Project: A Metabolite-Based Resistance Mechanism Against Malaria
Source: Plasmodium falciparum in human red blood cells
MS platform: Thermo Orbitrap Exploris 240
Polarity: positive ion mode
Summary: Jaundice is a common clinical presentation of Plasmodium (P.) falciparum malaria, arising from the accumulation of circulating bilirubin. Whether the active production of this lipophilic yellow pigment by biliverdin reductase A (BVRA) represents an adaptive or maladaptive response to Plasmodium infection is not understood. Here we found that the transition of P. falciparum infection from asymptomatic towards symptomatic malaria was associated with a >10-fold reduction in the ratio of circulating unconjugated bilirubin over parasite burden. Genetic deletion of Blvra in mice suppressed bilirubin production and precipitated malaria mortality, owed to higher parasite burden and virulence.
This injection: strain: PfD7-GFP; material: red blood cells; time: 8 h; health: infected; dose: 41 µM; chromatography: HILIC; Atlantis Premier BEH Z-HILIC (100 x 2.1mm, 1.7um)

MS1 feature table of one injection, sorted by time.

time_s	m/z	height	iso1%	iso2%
703	195.1225	2.8e5	-	-
703	146.1649	2.4e5	-	-
703	284.2063	1.0e5	-	-
703	370.2462	8.4e4	-	-
704	357.2318	1.3e5	-	-
704	797.2099	8.5e4	-	-
704	890.7643	7.0e4	-	-
704	357.2268	7.0e4	-	-
704	841.2772	6.3e4	-	-
704	841.2213	5.4e4	-	-
705	411.2960	9.3e4	27	-
705	179.6269	8.8e4	-	-
705	350.1010	5.8e4	-	-
705	394.3522	5.7e4	-	-
706	72.0806	2.3e5	-	-
706	357.2378	2.1e5	-	-
706	100.1118	1.7e5	-	-
706	223.6337	1.1e5	21	-
706	97.0758	9.2e4	-	-
706	113.1071	4.0e5	-	-
706	130.1588	3.8e5	-	-
706	76.0391	1.8e5	-	-
706	446.2601	1.3e5	24	-
706	349.0428	6.5e4	-	-
706	841.5000	5.9e4	-	-
707	306.0927	1.1e5	-	-
707	180.1316	1.1e5	-	-
707	253.0849	7.5e4	-	-
707	890.7038	7.1e4	-	-
707	741.0641	5.7e4	-	-
707	446.9975	5.3e4	-	-
708	387.0096	2.4e5	16	-
708	393.0176	1.8e5	-	-
708	428.0272	1.2e5	-	-
708	490.2501	1.1e5	-	-
708	408.9915	9.2e4	-	-
708	394.1117	7.1e4	-	-
708	841.3330	6.5e4	-	-
709	191.1387	7.1e4	-	-
709	309.1289	7.1e4	-	-
709	543.0492	5.6e4	-	-
710	358.2464	3.7e5	-	-
710	428.2860	2.0e5	21	-
710	350.0510	1.8e5	-	-
710	303.0675	8.4e4	-	-
710	199.6415	7.4e4	33	-
710	273.1382	7.0e4	-	-
710	89.3129	6.7e4	-	-
710	841.5555	6.5e4	-	-
711	118.0860	4.8e5	-	-
711	372.0391	1.1e5	-	-
711	521.0672	7.6e4	-	-
712	482.0912	5.2e5	13	-
712	719.0822	3.1e5	22	-
712	132.1017	3.1e5	-	-
712	486.1046	8.5e4	-	-
712	432.0559	7.2e4	-	-
712	735.0496	6.6e4	-	-
713	138.0580	1.6e5	-	-
713	620.0211	7.0e4	-	-
713	520.0379	6.9e4	-	-
713	233.0666	6.7e4	-	-
713	88.0391	6.2e4	-	-
714	97.0267	5.9e4	-	-
714	232.9614	5.5e4	-	-
715	194.1172	4.2e5	-	-
715	619.3525	2.3e5	-	-
715	205.0816	1.1e5	-	-
717	336.1397	2.0e5	-	-
717	134.1173	5.4e4	-	-
718	249.1078	4.8e5	10	-
720	364.1167	6.3e4	-	-
723	194.1172	3.6e5	-	-
723	526.1049	8.2e4	-	-
723	156.0716	7.0e4	-	-
724	504.1231	2.2e5	17	-
725	175.1438	4.3e5	9	-
725	74.0971	2.0e5	-	-
725	258.0015	1.5e5	-	-
725	258.9994	8.5e4	-	-
725	240.0288	6.4e4	-	-
725	841.4440	5.7e4	-	-
726	178.0584	4.4e5	6	-
726	110.0711	4.1e5	8	-
726	115.0878	3.4e5	-	-
726	274.1030	1.6e5	-	-
726	254.9933	1.5e5	-	-
726	161.0932	1.5e5	-	-
726	184.0785	1.3e5	-	-
726	200.0403	1.1e5	-	-
726	194.0323	9.1e4	-	-
726	163.0936	6.5e4	-	-
726	259.9969	5.7e4	-	-
727	306.1291	1.0e5	-	-
727	203.2227	8.7e4	-	-
728	490.2500	2.6e5	22	-
728	157.0735	1.4e5	-	-
728	189.1517	9.7e4	-	-
728	156.0808	8.7e4	-	-
728	260.1965	6.0e4	-	-
728	111.0551	5.9e4	-	-
729	123.0551	5.0e5	-	-
730	73.7909	1.1e5	-	-
730	84.0805	6.6e4	-	-
731	194.1171	3.7e5	-	-
731	189.1685	7.5e4	-	-
731	130.0860	3.3e5	-	-
731	574.0936	1.2e5	-	-
732	73.7910	5.1e5	-	-
732	890.7052	7.8e4	-	-
732	890.9998	7.4e4	-	-
732	797.1583	7.3e4	-	-
732	890.8822	6.9e4	-	-
732	84.0806	6.6e4	-	-
732	191.0659	6.2e4	-	-
732	890.5863	6.1e4	-	-
734	74.0948	8.0e4	-	-
734	797.0010	7.0e4	-	-
734	797.2631	6.6e4	-	-
734	796.9479	6.1e4	-	-
734	468.3887	5.6e4	-	-
735	619.0181	2.1e5	-	-
735	890.7621	1.2e5	-	-
735	664.1449	1.0e5	-	-
736	383.1490	1.7e5	-	-
736	664.0855	1.7e5	-	-
736	619.6869	1.4e5	-	-
736	425.1958	1.1e5	-	-
736	841.3883	9.3e4	-	-
736	172.0714	9.0e4	-	-
736	763.0315	7.5e4	69	-
736	301.1517	7.1e4	-	-
736	842.9437	6.4e4	-	-
736	320.1446	5.9e4	-	-
736	351.5348	5.4e4	-	-
737	335.0633	3.4e5	12	-
737	170.1172	2.2e5	-	-
737	657.3723	2.1e5	94	-
737	375.1979	1.7e5	17	-
737	295.0952	1.4e5	-	-
737	188.1278	1.3e5	-	-
737	136.0615	1.2e5	-	-
737	720.0351	8.5e4	-	-
737	841.1120	8.0e4	-	-
737	168.0685	7.1e4	-	-
737	166.0301	7.0e4	-	-
737	122.0809	5.8e4	-	-
737	198.0886	5.8e4	-	-
738	184.0730	3.8e5	-	-
738	73.9025	3.7e5	-	-
738	228.1954	2.9e5	12	-
738	239.1056	2.9e5	11	-
738	292.0576	2.1e5	-	-
738	702.0718	1.8e5	-	-
738	683.0883	1.6e5	53	-
738	333.0631	1.3e5	-	-
738	799.3154	1.1e5	-	-
738	287.0803	1.0e5	-	-
738	841.2217	9.1e4	-	-
738	542.0672	8.0e4	-	-
738	692.5750	6.9e4	-	-
738	276.1952	6.8e4	-	-
738	309.2267	6.2e4	-	-
738	843.7227	6.1e4	-	-
738	147.0761	5.8e4	-	-
738	799.2119	5.7e4	-	-
738	428.0357	5.6e4	-	-
738	665.1493	5.3e4	-	-
739	306.1290	3.9e5	14	-
739	841.2775	1.9e5	-	-
739	656.8815	1.4e5	-	-
739	841.3326	1.3e5	-	-
739	852.1387	1.0e5	-	-
739	857.4675	9.3e4	-	-
739	247.0933	8.7e4	-	-
739	128.0704	6.9e4	-	-
739	424.3626	5.9e4	-	-
739	779.6985	5.4e4	-	-
740	205.0815	2.7e5	-	-
740	721.0331	1.0e5	-	-
740	890.8221	7.4e4	-	-
740	890.5857	6.4e4	-	-
741	118.0860	4.3e5	-	-
741	263.0522	1.4e5	-	-
741	890.6459	1.3e5	-	-
741	797.1599	8.1e4	-	-
741	843.5551	7.5e4	-	-
741	893.1171	6.5e4	-	-
741	797.2109	5.7e4	-	-
742	205.1543	1.3e5	-	-
742	708.0791	8.8e4	-	-
742	253.0815	7.0e4	-	-
742	757.2001	6.7e4	-	-
742	841.4998	5.9e4	-	-
742	263.0821	5.5e4	-	-
743	522.2019	1.7e5	21	-
743	843.4437	5.6e4	-	-
745	194.1172	3.7e5	-	-
745	621.8548	9.8e4	79	-
745	799.2629	5.8e4	-	-
